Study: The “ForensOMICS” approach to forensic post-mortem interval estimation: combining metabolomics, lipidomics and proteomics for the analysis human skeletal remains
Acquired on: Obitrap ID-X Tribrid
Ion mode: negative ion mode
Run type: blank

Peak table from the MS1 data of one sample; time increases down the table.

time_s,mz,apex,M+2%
816,948.740,3.1e4,-
816,1035.684,2.4e4,-
817,874.701,3.2e4,-
817,598.852,2.4e4,-
817,1219.841,2.3e4,-
817,916.670,2.1e4,-
817,622.777,2.4e4,-
817,443.895,2.2e4,-
818,1016.821,2.4e4,-
818,1225.939,2.2e4,-
819,618.351,2.1e4,-
819,624.861,2.4e4,-
819,608.735,2.0e4,-
820,903.600,2.3e4,-
820,599.327,2.2e4,-
820,601.376,2.2e4,-
820,1219.841,2.1e4,-
820,580.792,2.5e4,-
820,537.898,2.0e4,-
820,1006.792,2.2e4,-
820,733.582,2.5e4,-
820,830.757,2.0e4,-
821,1069.807,3.1e4,-
821,1184.895,2.2e4,-
821,768.780,2.2e4,-
821,703.444,2.8e4,-
821,1218.840,3.0e4,-
821,516.823,2.2e4,-
821,658.809,2.1e4,-
821,823.540,2.0e4,-
822,1216.838,3.9e4,-
822,833.564,2.3e4,-
822,477.156,2.2e4,-
822,1076.815,2.1e4,-
822,1223.934,2.0e4,-
822,1145.822,2.4e4,-
822,721.409,2.2e4,-
823,536.280,2.3e4,-
823,722.406,2.1e4,-
823,420.897,2.0e4,-
824,395.263,2.2e4,-
824,413.123,2.5e4,-
825,721.410,2.1e4,-
825,1068.810,3.5e4,-
825,459.882,2.2e4,-
825,643.374,2.2e4,-
826,799.426,2.2e4,-
826,1067.808,4.0e4,-
826,511.883,2.7e4,-
826,1111.772,2.0e4,-
826,644.381,2.6e4,-
827,1016.821,2.7e4,-
827,763.457,2.1e4,-
827,752.409,2.3e4,-
827,1076.817,2.1e4,-
827,1236.971,2.1e4,-
827,947.649,2.1e4,-
827,644.848,2.0e4,-
828,1106.874,2.2e4,-
828,760.524,3.1e4,-
828,1129.815,2.1e4,-
828,842.785,2.1e4,-
829,1112.773,2.0e4,-
829,488.886,2.0e4,-
829,1224.938,2.0e4,-
830,786.840,2.3e4,-
830,1219.842,2.5e4,-
830,1030.836,2.1e4,-
830,766.781,2.1e4,-
831,1014.820,2.2e4,-
831,1076.815,2.2e4,-
831,754.739,2.2e4,-
831,847.668,2.1e4,-
831,1106.875,2.1e4,-
831,1141.845,2.0e4,-
831,799.591,2.0e4,-
832,942.781,2.3e4,-
832,384.860,2.2e4,-
832,527.288,2.1e4,-
833,1033.793,2.1e4,-
833,1228.867,2.3e4,-
834,527.870,2.5e4,-
834,411.192,2.2e4,-
835,1070.808,2.1e4,-
835,733.582,2.9e4,-
835,903.600,2.6e4,-
835,939.626,2.3e4,-
835,1219.843,2.3e4,-
835,833.564,2.1e4,-
835,1195.927,2.1e4,-
835,579.161,2.3e4,-
836,754.739,2.2e4,-
837,443.895,2.3e4,-
837,377.248,2.1e4,-
837,832.755,2.0e4,-
837,830.758,2.4e4,-
837,622.777,2.0e4,-
838,1006.791,2.1e4,-
838,1146.825,2.1e4,-
838,756.461,2.0e4,-
838,1057.777,3.8e4,-
838,1137.801,2.2e4,-
838,643.374,2.1e4,-
838,1124.764,2.1e4,-
838,703.443,2.0e4,-
839,414.803,2.1e4,-
839,1219.840,2.4e4,-
839,1189.875,2.0e4,-
839,377.243,3.1e4,-
840,618.351,2.1e4,-
840,847.667,2.0e4,-
840,751.408,3.6e4,-
840,1014.818,2.5e4,-
840,637.322,2.3e4,-
841,1146.824,2.0e4,-
841,652.798,2.2e4,-
841,1129.815,2.6e4,-
841,1152.878,2.0e4,-
841,881.662,2.4e4,-
842,947.650,2.0e4,-
842,1171.866,2.5e4,-
843,1106.874,2.2e4,-
843,438.287,2.0e4,-
844,690.764,2.1e4,-
845,1076.816,2.3e4,-
845,428.843,2.1e4,-
845,598.852,2.2e4,-
845,1006.792,2.2e4,-
846,903.601,2.2e4,-
846,377.243,3.0e4,-
846,833.564,2.1e4,-
846,1123.760,2.1e4,-
846,1033.794,2.1e4,-
847,1152.881,2.1e4,-
848,556.873,2.3e4,-
848,942.779,2.6e4,-
848,780.564,2.0e4,-
848,1210.842,2.3e4,-
848,823.541,2.3e4,-
848,710.363,2.2e4,-
848,1152.881,2.1e4,-
848,710.821,2.1e4,-
848,527.288,2.3e4,-
849,1073.841,2.2e4,-
849,840.470,2.6e4,-
849,730.815,2.0e4,-
849,992.745,2.0e4,-
849,903.599,2.6e4,-
849,652.798,2.2e4,-
849,752.409,2.2e4,-
849,799.426,2.0e4,-
849,721.410,2.1e4,-
850,991.743,2.6e4,-
850,662.827,2.1e4,-
850,1180.853,3.9e4,-
851,1129.817,2.4e4,-
852,690.764,2.0e4,-
852,895.653,2.2e4,-
852,871.632,2.1e4,-
852,719.566,2.3e4,-
852,841.565,2.2e4,-
853,459.882,2.3e4,-
853,561.303,2.0e4,-
854,799.426,2.3e4,-
854,685.422,2.0e4,-
854,1076.816,2.4e4,-
854,1045.747,2.3e4,-
854,1141.845,2.1e4,-
856,786.840,2.2e4,-
856,833.564,2.1e4,-
856,1014.820,2.0e4,-
857,576.861,2.4e4,-
857,1173.913,2.4e4,-
857,992.746,2.1e4,-
857,600.851,2.1e4,-
859,754.739,2.2e4,-
859,414.803,2.1e4,-
860,395.263,2.6e4,-
860,937.701,2.0e4,-
861,1139.848,2.4e4,-
863,688.767,2.2e4,-
865,840.470,2.3e4,-
866,823.540,2.2e4,-
867,1140.851,2.7e4,-
867,923.710,2.1e4,-
